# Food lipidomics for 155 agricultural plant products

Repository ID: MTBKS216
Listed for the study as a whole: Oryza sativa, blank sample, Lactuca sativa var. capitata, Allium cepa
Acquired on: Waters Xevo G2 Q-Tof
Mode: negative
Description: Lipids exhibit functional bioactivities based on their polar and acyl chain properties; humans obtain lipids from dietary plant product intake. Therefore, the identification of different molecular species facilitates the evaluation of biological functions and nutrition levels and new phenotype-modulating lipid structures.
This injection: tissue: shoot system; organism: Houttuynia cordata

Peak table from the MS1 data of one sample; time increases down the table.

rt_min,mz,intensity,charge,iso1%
8.63,1017.8527,2.4e2,-,-
8.63,1021.8568,1.6e2,-,-
8.64,973.8292,5.9e2,-,-
8.64,699.5096,2.0e2,-,-
8.64,115.0053,1.8e2,-,-
8.65,219.8460,4.5e2,-,-
8.65,322.7132,3.7e2,-,-
8.65,669.4448,4.1e2,-,-
8.65,124.0529,2.0e2,-,-
8.65,1073.9024,4.0e2,1,67
8.65,814.7820,3.5e2,-,-
8.65,157.0540,1.8e2,-,-
8.65,406.3399,1.8e2,-,-
8.66,695.4576,4.7e2,-,-
8.66,221.8421,3.5e2,-,-
8.67,835.6664,3.8e2,-,-
8.67,973.8041,2.2e2,-,-
8.68,243.9534,3.1e2,-,-
8.68,672.4674,2.0e2,-,-
8.68,693.4430,2.0e2,-,-
8.68,121.0400,4.1e2,-,-
8.68,729.6523,2.7e2,-,-
8.69,1074.9305,3.2e2,-,-
8.69,840.7175,3.0e2,-,-
8.69,106.0400,2.9e2,-,-
8.69,146.9670,2.9e2,-,-
8.69,127.0541,2.5e2,-,-
8.69,201.8026,1.9e2,-,-
8.69,107.0256,1.8e2,-,-
8.69,137.0222,1.8e2,-,-
8.69,1088.8869,1.7e2,-,-
8.70,146.9624,5.6e2,-,-
8.70,162.8966,2.2e2,-,-
8.70,671.4652,6.0e2,-,-
8.70,137.0339,2.6e2,-,-
8.71,158.9680,9.0e2,-,-
8.71,344.1827,1.7e2,-,-
8.72,221.8432,3.2e2,-,-
8.72,391.3230,3.2e2,-,-
8.74,180.8372,8.1e2,-,-
